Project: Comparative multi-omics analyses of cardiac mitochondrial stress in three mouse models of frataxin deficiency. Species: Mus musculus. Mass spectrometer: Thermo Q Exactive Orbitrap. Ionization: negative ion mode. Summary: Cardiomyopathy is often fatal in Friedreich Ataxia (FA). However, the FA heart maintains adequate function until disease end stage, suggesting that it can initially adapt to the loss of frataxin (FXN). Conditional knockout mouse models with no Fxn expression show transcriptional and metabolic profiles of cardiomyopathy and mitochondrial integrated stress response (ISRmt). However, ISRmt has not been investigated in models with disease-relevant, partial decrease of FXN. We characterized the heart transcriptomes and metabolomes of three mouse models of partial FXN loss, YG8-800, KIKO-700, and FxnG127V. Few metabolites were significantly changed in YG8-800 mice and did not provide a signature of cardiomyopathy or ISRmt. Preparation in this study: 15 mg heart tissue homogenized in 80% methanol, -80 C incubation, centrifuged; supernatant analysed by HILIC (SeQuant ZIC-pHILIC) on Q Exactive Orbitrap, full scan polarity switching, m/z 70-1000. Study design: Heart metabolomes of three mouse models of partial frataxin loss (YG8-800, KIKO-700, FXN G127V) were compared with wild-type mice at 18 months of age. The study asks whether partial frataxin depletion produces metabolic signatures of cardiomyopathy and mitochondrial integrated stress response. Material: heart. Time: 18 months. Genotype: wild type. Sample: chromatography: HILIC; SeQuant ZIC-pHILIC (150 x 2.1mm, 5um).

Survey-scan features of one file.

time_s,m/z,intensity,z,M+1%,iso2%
782,394.846,3.5e4,-,-,-
782,274.872,2.9e4,-,-,-
782,195.019,2.7e4,-,-,-
782,458.853,2.5e4,-,-,-
782,652.800,2.4e4,-,-,-
783,242.991,1.6e5,-,-,-
783,510.859,1.4e5,-,-,-
783,172.025,1.0e5,-,-,-
783,171.030,9.2e4,-,-,-
783,130.999,3.1e4,-,-,-
783,284.947,3.1e4,-,-,-
784,532.842,9.4e4,-,-,-
784,236.902,6.0e4,-,-,-
784,404.053,5.4e4,-,-,-
784,425.081,4.7e4,-,-,-
784,330.879,3.2e4,-,-,-
786,210.008,2.5e5,-,-,-
786,166.018,7.8e4,-,-,-
786,149.988,2.9e4,-,-,-
786,307.985,2.8e4,-,-,-
786,406.034,2.7e4,-,-,-
787,414.858,5.5e4,-,-,-
787,454.839,4.5e4,-,-,-
787,632.781,3.4e4,-,-,-
787,436.828,3.0e4,-,-,-
787,356.862,3.0e4,-,-,-
787,504.011,2.7e4,-,-,-
787,545.981,2.7e4,-,-,-
788,336.887,9.6e4,-,-,-
788,198.918,8.4e4,-,-,-
788,534.803,6.9e4,-,-,-
788,272.947,5.5e4,-,-,-
788,298.931,4.5e4,-,-,-
788,643.958,4.1e4,-,-,-
788,412.870,3.9e4,-,-,-
788,150.042,2.9e4,-,-,-
788,728.794,2.9e4,-,-,-
788,308.968,2.8e4,-,-,-
789,342.558,1.0e5,-,-,-
789,434.864,9.3e4,-,-,-
789,630.818,5.4e4,-,-,-
789,330.060,3.8e4,-,-,-
789,134.895,3.2e4,-,-,-
789,130.042,3.1e4,-,-,-
789,177.048,2.7e4,-,-,-
789,241.217,2.5e4,-,-,-
792,241.012,1.7e5,-,-,-
792,268.916,5.0e4,-,-,-
792,579.986,4.3e4,-,-,-
793,133.056,2.9e5,-,-,-
793,133.008,2.7e5,-,-,-
793,238.977,2.5e5,-,-,-
793,252.973,1.8e5,-,-,-
793,686.123,1.3e5,1,28,-
793,133.024,1.3e5,-,-,-
793,232.940,9.4e4,-,-,-
793,237.981,8.1e4,-,-,-
793,140.072,3.1e4,-,-,-
793,139.040,3.0e4,-,-,-
793,154.997,3.0e4,-,-,-
793,372.932,2.9e4,-,-,-
793,352.926,2.7e4,-,-,-
795,290.981,2.2e5,-,-,-
795,72.993,1.4e5,-,-,-
795,266.968,1.0e5,-,-,-
795,350.950,8.6e4,-,-,-
795,289.018,8.3e4,-,-,-
795,574.936,7.2e4,-,-,-
795,185.082,4.1e4,-,-,-
795,351.038,4.0e4,-,-,-
795,144.045,3.1e4,-,-,-
795,161.006,2.7e4,-,-,-
795,677.963,2.5e4,-,-,-
796,386.969,2.7e5,1,14,-
796,401.030,8.9e4,-,-,-
796,127.004,7.9e4,-,-,-
796,482.009,4.8e4,-,-,-
796,215.018,4.1e4,-,-,-
796,415.026,3.2e4,-,-,-
796,155.071,2.8e4,-,-,-
796,205.072,2.5e4,-,-,-
797,116.007,3.5e5,-,-,-
797,115.040,2.4e5,-,-,-
797,460.028,2.0e5,-,-,-
797,476.958,1.1e5,-,-,-
797,349.022,7.2e4,-,-,-
797,111.971,6.3e4,-,-,-
797,267.036,4.5e4,-,-,-
797,151.999,3.7e4,-,-,-
797,558.004,3.5e4,-,-,-
797,194.997,3.4e4,-,-,-
797,163.004,3.0e4,-,-,-
798,133.054,2.6e5,-,-,-
798,303.012,1.1e5,-,-,-
798,378.981,1.1e5,-,-,-
798,236.988,4.8e4,-,-,-
798,177.032,3.2e4,-,-,-
798,480.982,2.9e4,-,-,-
800,454.976,1.9e5,-,-,-
800,869.046,5.5e4,-,-,-
800,384.033,4.4e4,-,-,-
801,622.080,2.0e5,-,-,-
801,316.954,5.9e4,-,-,-
801,364.082,4.5e4,-,-,-
801,686.052,2.7e4,-,-,-
801,167.002,2.6e4,-,-,-
802,429.020,1.8e5,-,-,-
802,541.034,5.3e4,-,-,-
802,639.011,4.3e4,-,-,-
802,114.971,3.3e4,-,-,-
802,863.994,3.2e4,-,-,-
802,177.047,3.2e4,-,-,-
803,535.037,1.4e5,1,17,-
803,175.025,4.0e4,-,-,-
803,132.947,3.5e4,-,-,-
803,312.965,3.2e4,-,-,-
804,358.948,2.1e5,1,19,-
804,199.001,1.6e5,-,-,-
804,341.025,1.2e5,-,-,-
804,212.980,9.7e4,-,-,-
804,617.029,8.1e4,-,-,-
804,296.008,5.9e4,-,-,-
804,779.082,5.3e4,-,-,-
804,182.997,5.2e4,-,-,-
804,150.020,5.2e4,-,-,-
804,885.973,4.6e4,-,-,-
804,825.078,4.6e4,-,-,-
804,138.980,4.4e4,-,-,-
804,231.014,4.0e4,-,-,-
804,415.005,3.6e4,-,-,-
804,358.027,3.5e4,-,-,-
804,604.969,2.9e4,-,-,-
806,264.474,2.7e5,-,-,-
806,467.044,2.1e5,1,14,-
806,393.490,1.2e5,-,-,-
806,788.000,1.1e5,-,-,-
806,311.469,5.7e4,-,-,-
806,247.166,5.0e4,-,-,-
806,234.941,4.9e4,-,-,-
806,437.034,4.8e4,-,-,-
806,281.464,4.8e4,-,-,-
806,646.988,4.5e4,-,-,-
806,264.976,3.7e4,-,-,-
806,163.040,3.6e4,-,-,-
806,139.007,3.5e4,-,-,-
806,475.030,3.5e4,-,-,-
806,469.060,3.4e4,-,-,-
806,113.061,3.0e4,-,-,-
806,496.933,2.6e4,-,-,-
807,516.973,1.8e5,2,37,-
807,294.484,1.6e5,2,18,-
807,314.019,1.2e5,-,-,-
807,312.464,1.1e5,-,-,-
807,416.966,1.1e5,-,-,-
807,432.558,7.7e4,-,-,-
807,127.004,7.4e4,-,-,-
807,217.003,7.0e4,-,-,-
807,451.050,6.1e4,-,-,-
807,536.068,6.0e4,-,-,-
807,252.993,3.8e4,-,-,-
807,126.500,3.6e4,-,-,-
807,257.007,3.5e4,-,-,-
807,321.481,3.3e4,-,-,-
808,250.973,8.8e4,-,-,-
808,115.008,5.4e4,-,-,-
808,472.063,4.5e4,-,-,-
808,177.004,4.5e4,-,-,-
808,149.009,3.9e4,-,-,-
808,197.895,3.4e4,-,-,-
808,182.046,3.1e4,-,-,-
808,150.001,3.1e4,-,-,-
808,193.024,3.0e4,-,-,-
808,169.087,2.7e4,-,-,-
808,163.018,2.6e4,-,-,-
808,189.004,2.5e4,-,-,-
808,417.022,2.5e4,-,-,-
809,663.025,9.5e4,-,-,-
809,506.019,6.8e4,-,-,-
809,158.925,4.8e4,-,-,-
809,565.959,4.7e4,-,-,-
809,337.000,4.4e4,-,-,-
809,137.987,3.3e4,-,-,-
809,256.902,2.6e4,-,-,-
809,122.976,2.6e4,-,-,-
811,603.966,2.5e5,-,-,-
811,485.102,4.4e4,-,-,-
811,298.913,3.4e4,-,-,-
811,134.025,3.1e4,-,-,-
811,218.031,2.5e4,-,-,-
811,626.937,2.5e4,-,-,-
812,527.971,2.2e5,1,14,-
812,136.964,1.7e5,-,-,-
812,165.019,7.7e4,-,-,-
812,349.054,5.7e4,-,-,-
812,135.023,4.4e4,-,-,-
812,357.071,3.9e4,-,-,-
813,280.013,1.3e5,-,-,-
813,625.186,5.6e4,-,-,-
813,410.564,3.9e4,-,-,-
813,549.952,3.0e4,-,-,-
814,500.972,2.6e5,1,13,-
814,625.949,1.7e5,1,11,-
814,480.972,1.2e5,-,-,-
814,300.039,5.6e4,-,-,-
814,177.032,3.4e4,-,-,-
814,82.455,3.0e4,-,-,-
814,225.985,2.7e4,-,-,-
816,840.045,1.2e5,1,30,-
816,542.928,6.1e4,-,-,-
816,620.022,5.7e4,-,-,-
816,723.920,5.1e4,-,-,-
816,862.027,2.9e4,-,-,-
816,609.961,2.8e4,-,-,-
816,635.015,2.7e4,-,-,-
816,523.999,2.6e4,-,-,-
817,236.903,3.6e4,-,-,-
817,764.050,3.1e4,-,-,-
817,208.028,2.5e4,-,-,-
818,304.982,6.7e4,-,-,-
818,334.880,6.0e4,-,-,-
818,564.063,5.6e4,-,-,-
818,522.954,3.9e4,-,-,-
818,207.024,3.4e4,-,-,-
818,647.930,3.4e4,-,-,-
819,135.035,1.1e5,-,-,-
819,390.955,7.5e4,-,-,-
819,424.977,4.2e4,-,-,-
821,166.018,1.3e5,-,-,-
821,238.003,1.2e5,-,-,-
821,346.948,1.2e5,-,-,-
821,328.937,1.0e5,-,-,-
821,135.034,8.1e4,-,-,-
821,481.050,3.3e4,-,-,-
821,620.931,2.7e4,-,-,-
822,415.037,2.1e5,1,14,-
822,412.882,3.7e4,-,-,-
822,364.958,3.0e4,-,-,-
822,131.054,2.8e4,-,-,-
823,422.026,1.1e5,-,-,-
823,306.940,8.4e4,-,-,-
823,304.992,7.6e4,-,-,-
823,228.996,5.0e4,-,-,-
825,310.988,7.2e4,-,-,-
825,207.006,4.6e4,-,-,-
825,326.973,4.4e4,-,-,-
825,388.966,4.4e4,-,-,-
825,211.001,2.5e4,-,-,-
826,344.987,9.3e4,-,-,-
826,404.014,6.9e4,-,-,-
826,392.077,3.9e4,-,-,-
826,361.009,3.0e4,-,-,-
827,261.073,6.4e4,-,-,-
827,272.000,5.9e4,-,-,-
827,134.988,4.9e4,-,-,-
827,288.084,3.1e4,-,-,-
830,138.031,3.6e4,-,-,-
831,484.028,1.0e5,-,-,-
831,282.029,9.7e4,-,-,-
831,219.051,3.7e4,-,-,-
831,304.079,3.2e4,-,-,-
832,306.067,1.9e5,2,28,-
832,338.067,1.6e5,-,-,-
832,753.086,4.1e4,-,-,-
832,135.072,2.7e4,-,-,-
834,709.122,2.2e5,1,32,14
834,189.124,7.6e4,-,-,-
834,829.081,4.4e4,-,-,-
835,633.127,2.4e5,1,30,10
835,152.002,1.6e5,-,-,-
835,731.104,1.1e5,1,26,-
835,247.057,1.0e5,-,-,-
835,655.109,4.2e4,-,-,-
835,229.047,3.2e4,-,-,-
835,807.098,2.7e4,-,-,-
836,146.046,3.4e5,-,-,-
836,190.036,1.8e5,-,-,-
836,127.004,6.0e4,-,-,-
836,168.005,3.3e4,-,-,-
836,797.138,2.7e4,-,-,-
837,254.991,1.1e5,-,-,-
839,206.031,3.4e4,-,-,-
839,184.993,2.7e4,-,-,-
840,362.997,1.3e5,-,-,-
840,381.985,1.0e5,-,-,-
840,402.921,4.3e4,-,-,-
840,252.952,3.6e4,-,-,-
841,340.968,2.2e5,-,-,-
841,377.013,1.0e5,-,-,-
841,232.952,9.7e4,-,-,-
841,395.023,7.6e4,-,-,-
841,304.945,7.4e4,-,-,-
841,400.993,5.3e4,-,-,-
841,150.001,3.8e4,-,-,-
841,310.930,3.2e4,-,-,-
841,347.002,3.1e4,-,-,-
841,310.958,3.0e4,-,-,-
843,262.963,3.5e5,-,-,-
843,226.942,2.7e5,-,-,-
843,284.911,1.4e5,-,-,-
843,324.919,1.3e5,-,-,-
843,288.959,1.3e5,-,-,-
843,206.968,1.0e5,-,-,-
843,342.929,7.3e4,-,-,-
843,394.924,5.5e4,-,-,-
843,652.046,3.8e4,-,-,-
843,287.963,3.3e4,-,-,-
843,326.927,3.1e4,-,-,-
843,322.957,2.8e4,-,-,-
844,118.999,2.7e5,-,-,-
844,216.928,2.0e5,-,-,-
844,340.940,1.2e5,-,-,-
844,325.520,7.5e4,-,-,-
844,306.908,6.3e4,-,-,-
844,403.555,5.5e4,2,52,-
844,312.919,2.6e4,-,-,-
844,282.954,2.5e4,-,-,-
845,149.009,7.4e4,-,-,-
845,402.896,3.0e4,-,-,-
845,89.021,2.5e4,-,-,-
847,127.004,6.6e4,-,-,-
847,336.887,5.2e4,-,-,-
847,602.090,3.6e4,-,-,-
847,300.541,3.4e4,-,-,-
848,236.023,1.4e5,-,-,-
848,240.018,9.3e4,-,-,-
848,246.062,7.3e4,-,-,-
848,260.976,7.1e4,-,-,-
848,235.046,6.7e4,-,-,-
848,112.955,3.5e4,-,-,-
849,165.040,3.3e5,1,6,-
849,390.981,7.4e4,-,-,-
849,366.937,7.3e4,-,-,-
849,308.058,4.9e4,-,-,-
849,198.918,4.0e4,-,-,-
849,254.034,3.7e4,-,-,-
849,119.039,3.7e4,-,-,-
849,161.009,3.7e4,-,-,-
850,174.947,3.0e5,-,-,-
850,178.973,2.9e5,-,-,-
850,313.004,2.7e5,1,7,-
850,314.906,8.6e4,-,-,-
850,298.932,5.6e4,-,-,-
850,275.089,5.2e4,-,-,-
850,422.088,4.7e4,-,-,-
850,444.033,3.6e4,-,-,-
852,254.913,3.1e5,-,-,-
852,303.083,6.4e4,-,-,-
852,401.060,3.0e4,-,-,-
852,139.007,3.0e4,-,-,-
852,73.899,2.9e4,-,-,-
853,588.075,1.6e5,1,20,-
853,131.083,1.4e5,-,-,-
853,274.872,9.3e4,-,-,-
853,118.918,3.8e4,-,-,-
853,150.001,3.3e4,-,-,-
853,177.033,2.8e4,-,-,-
854,314.880,1.0e5,-,-,-
854,252.924,1.0e5,-,-,-
854,272.883,8.5e4,-,-,-
854,312.008,6.0e4,-,-,-
854,234.914,4.6e4,-,-,-
854,807.010,4.2e4,-,-,-
854,410.880,2.5e4,-,-,-
856,127.004,6.2e4,-,-,-
856,785.027,4.7e4,-,-,-
856,271.023,3.9e4,-,-,-
856,312.891,3.4e4,-,-,-
856,330.902,3.1e4,-,-,-
856,408.891,2.5e4,-,-,-
857,687.051,2.3e5,1,23,-
857,709.032,5.3e4,-,-,-
857,236.903,3.9e4,-,-,-
857,73.899,3.5e4,-,-,-
857,174.004,2.6e4,-,-,-
857,219.976,2.6e4,-,-,-
858,217.980,2.9e5,-,-,-
858,136.007,2.4e5,-,-,-
858,353.004,1.0e5,-,-,-
858,154.018,8.2e4,-,-,-
858,763.045,4.7e4,-,-,-
858,223.020,4.2e4,-,-,-
858,142.014,3.2e4,-,-,-
858,197.895,2.9e4,-,-,-
858,221.984,2.8e4,-,-,-
858,307.080,2.7e4,-,-,-
860,195.906,7.5e4,-,-,-
860,333.032,7.2e4,2,22,-
860,429.001,3.5e4,-,-,-
860,328.925,3.4e4,-,-,-
860,239.962,2.6e4,-,-,-
860,638.031,2.6e4,-,-,-
860,181.009,2.6e4,-,-,-
861,159.114,2.1e5,1,9,-
861,475.061,1.2e5,1,15,-
861,261.073,1.1e5,-,-,-
861,204.015,4.5e4,-,-,-
861,445.050,3.3e4,-,-,-
861,177.033,3.0e4,-,-,-
861,214.981,2.7e4,-,-,-
861,409.027,2.7e4,-,-,-
